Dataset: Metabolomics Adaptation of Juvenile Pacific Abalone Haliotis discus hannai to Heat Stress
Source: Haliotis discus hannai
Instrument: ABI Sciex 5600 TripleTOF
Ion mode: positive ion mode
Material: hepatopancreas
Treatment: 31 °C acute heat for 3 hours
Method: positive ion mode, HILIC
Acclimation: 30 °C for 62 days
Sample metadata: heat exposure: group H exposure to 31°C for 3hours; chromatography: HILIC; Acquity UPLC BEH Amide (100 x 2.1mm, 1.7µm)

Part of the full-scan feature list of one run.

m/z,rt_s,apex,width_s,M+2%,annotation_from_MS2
220.117,259,4.0e4,3,-,pantothenic acid; C9H17NO5 [M+H]+
140.067,259,9.6e4,11,-,
218.138,262,1.2e6,2,-,
335.215,262,1.5e5,3,5,
98.974,262,2.8e4,18,-,
296.083,264,7.8e4,3,-,
179.003,264,4.7e5,3,-,
124.085,264,4.8e4,24,-,
247.175,265,1.9e5,9,-,
204.085,265,3.9e4,3,-,
130.096,265,3.1e4,8,-,
255.133,268,1.2e5,4,-,
277.114,268,8.3e4,5,-,
138.054,269,5.1e6,4,-,
275.101,269,2.2e5,3,-,C14H15N2O4+
297.082,269,9.6e4,4,-,C14H14N2NaO4+
160.036,269,5.9e4,4,-,
267.144,269,4.2e4,4,-,
94.064,269,4.0e4,4,-,
236.022,269,3.3e4,3,-,
238.639,270,1.6e5,4,-,
227.173,274,7.1e4,6,-,
453.341,274,4.0e4,8,-,
148.096,276,4.6e5,3,-,C6H14NO3+
174.111,276,3.4e4,4,-,C8H16NO3+
160.095,277,4.8e4,3,-,
698.098,280,6.3e4,4,-,
182.079,280,5.5e4,4,-,Tyrosine; C9H11NO3 [M+H]+
634.592,280,5.0e4,4,-,
126.021,281,3.4e6,6,4,
501.065,281,7.4e5,5,17,
626.079,281,7.4e5,5,20,
251.035,281,6.2e5,5,10,
751.092,281,2.4e5,5,29,
376.050,281,2.1e5,5,14,
876.107,281,2.1e5,4,35,
1143.163,281,1.7e5,4,54,
1018.149,281,1.6e5,4,41,
108.010,281,1.6e5,6,-,
697.100,281,8.7e4,4,-,
768.118,281,7.9e4,4,23,
688.586,281,7.2e4,4,14,
893.134,281,5.3e4,4,30,
759.604,281,5.1e4,4,24,
143.047,281,5.0e4,4,-,
822.113,281,4.6e4,4,-,
884.621,281,4.4e4,4,-,
1001.121,281,4.0e4,4,54,
813.600,281,3.7e4,4,26,
947.127,281,3.7e4,4,-,
518.090,281,3.5e4,5,24,
1009.636,281,3.4e4,4,-,
768.619,281,3.2e4,4,-,
1080.654,281,2.9e4,4,69,
1146.160,281,2.8e4,4,-,
72.080,282,5.0e4,5,-,
229.153,283,1.0e5,3,-,
104.070,283,9.2e4,3,-,
516.251,283,7.4e4,4,-,
358.233,283,4.2e4,3,-,C17H32N3O5+
372.248,283,3.4e4,5,3,
138.054,283,3.3e4,5,-,
118.086,284,7.3e5,4,-,
485.331,284,6.8e4,3,5,
507.313,284,4.4e4,3,6,
281.147,285,7.2e4,9,-,
284.098,285,5.8e4,3,2,C10H14N5O5+
237.160,285,1.5e6,3,1,C13H21N2O2+
248.051,286,3.2e4,6,-,
204.123,287,3.4e6,3,1,
241.155,287,7.1e5,5,-,
145.049,287,5.5e4,3,-,
162.111,287,4.3e5,4,1,
262.164,287,5.8e4,3,-,
157.096,288,6.3e4,3,-,
155.080,289,5.0e4,3,-,3-(1H-imidazol-4-yl)-2-methylpropanoic acid; C7H10N2O2 [M+H]+
137.070,289,4.7e4,3,-,C7H9N2O+
453.342,289,3.6e4,13,-,
259.165,290,1.4e5,7,-,
227.175,290,8.5e4,7,-,C12H23N2O2+
409.254,290,3.4e4,3,-,
245.149,291,1.1e5,4,-,
363.124,291,5.7e4,3,-,
267.130,291,5.5e4,4,-,
239.175,291,6.6e4,4,-,C13H23N2O2+
140.067,291,2.9e4,4,-,
379.100,292,6.3e4,3,-,
283.104,292,3.1e4,4,-,
116.070,293,8.7e5,4,-,
70.065,293,4.3e5,4,-,
362.086,294,4.5e4,3,-,
193.020,294,1.0e5,4,-,
148.095,294,4.3e4,6,-,C6H14NO3+
174.123,295,6.2e4,4,-,
297.119,295,3.6e4,6,9,
145.108,296,3.8e4,4,-,
491.298,296,3.0e4,13,-,
124.085,297,3.0e4,17,-,
176.875,300,6.8e5,6,18,
136.939,300,1.0e5,4,14,
234.916,300,6.2e4,3,23,
156.041,300,4.9e4,12,-,
94.929,300,4.5e4,7,-,
290.882,300,3.0e4,3,-,
330.817,300,2.8e4,5,-,
314.787,301,5.7e4,7,34,
232.841,301,3.0e4,7,-,
265.131,302,3.2e4,10,-,
248.149,303,7.0e4,3,-,
189.123,303,4.4e5,4,1,C8H17N2O3+
227.079,303,1.5e5,3,-,C8H16KN2O3+
162.112,303,6.5e4,3,-,
127.049,303,3.9e4,6,-,C5H7N2O2+
130.049,304,1.2e5,4,-,
118.086,305,5.3e5,10,-,
218.138,305,1.1e5,3,-,
170.047,305,3.8e4,3,-,
297.120,305,3.3e4,9,9,
148.096,306,4.4e4,13,-,C6H14NO3+
230.094,308,3.8e4,3,-,Ergothioneine; C9H15N3O2S [M+H]+
296.055,309,4.5e4,3,-,
258.099,310,1.4e5,3,-,
236.149,310,1.0e7,4,1,
274.104,310,5.2e5,4,8,
471.288,310,1.3e5,3,4,
509.246,310,1.2e5,3,12,
311.217,310,6.5e4,3,-,
493.271,310,4.8e4,3,-,
353.227,310,3.2e4,3,-,
340.122,311,3.7e4,4,-,
262.145,311,2.9e4,3,-,
453.342,312,4.6e4,22,-,
215.174,313,4.1e4,23,-,C11H23N2O2+
259.164,314,1.5e5,23,-,C12H23N2O4+
245.105,314,1.1e5,3,-,C9H17N4O2S+
283.061,314,4.3e4,4,-,C9H16KN4O2S+
152.072,314,4.0e4,3,-,
241.153,314,4.0e4,26,-,
234.132,314,3.3e4,3,-,C10H20NO5+
371.264,314,3.0e4,23,-,
184.089,314,3.0e4,3,-,
100.075,314,3.9e4,4,-,
146.117,315,1.4e5,4,-,
249.081,315,5.2e4,4,-,
255.169,316,2.9e4,3,-,
143.081,316,3.6e6,3,-,
97.075,316,9.5e4,3,-,
160.096,317,5.0e4,3,-,
250.093,318,3.2e4,4,-,
227.175,318,1.3e5,23,-,
175.106,318,3.7e4,3,-,
198.147,318,3.5e4,18,-,
245.148,318,2.9e4,10,-,
216.079,319,1.7e5,4,6,
129.065,320,2.7e5,4,-,
83.060,320,5.0e4,4,-,
272.116,320,3.9e4,3,-,
170.116,321,8.4e4,4,-,
158.116,322,3.4e4,4,-,
187.107,322,3.1e4,5,-,
128.069,323,4.3e4,18,-,
198.088,323,1.1e5,3,-,
155.081,324,1.4e5,4,-,
110.026,324,4.6e4,3,-,
90.055,326,6.3e4,4,-,
469.096,327,5.8e4,3,9,
453.121,327,9.8e4,5,-,
144.101,328,3.6e5,3,-,
249.156,330,3.2e4,5,-,
167.078,330,2.8e4,6,-,
128.953,330,7.3e5,5,1,
268.999,330,3.6e5,4,1,
186.994,330,2.9e5,4,1,
292.958,330,1.5e5,4,-,
226.987,330,1.4e5,4,1,
250.948,330,1.2e5,5,-,
104.991,330,1.1e5,4,-,
316.920,330,8.7e4,5,-,
374.961,330,7.8e4,4,-,
398.922,330,7.3e4,4,-,
332.951,330,6.6e4,4,-,
456.965,330,5.8e4,4,-,
144.983,330,4.9e4,4,-,
433.002,330,4.6e4,4,-,
480.925,330,4.5e4,4,-,
538.966,330,4.0e4,3,-,
562.929,330,3.4e4,4,-,
414.954,330,2.9e4,4,-,
234.916,332,1.0e5,7,1,
274.910,332,5.0e4,6,-,
318.899,332,3.5e4,6,-,
168.945,332,3.1e4,7,-,
132.102,333,1.3e6,4,-,
211.143,334,3.4e5,5,1,C11H19N2O2+
184.093,334,3.8e4,3,-,
310.056,334,3.6e4,5,-,
332.037,334,3.5e4,5,-,
270.063,334,3.4e4,6,8,
162.112,335,6.5e6,4,1,
103.038,335,3.7e4,4,-,
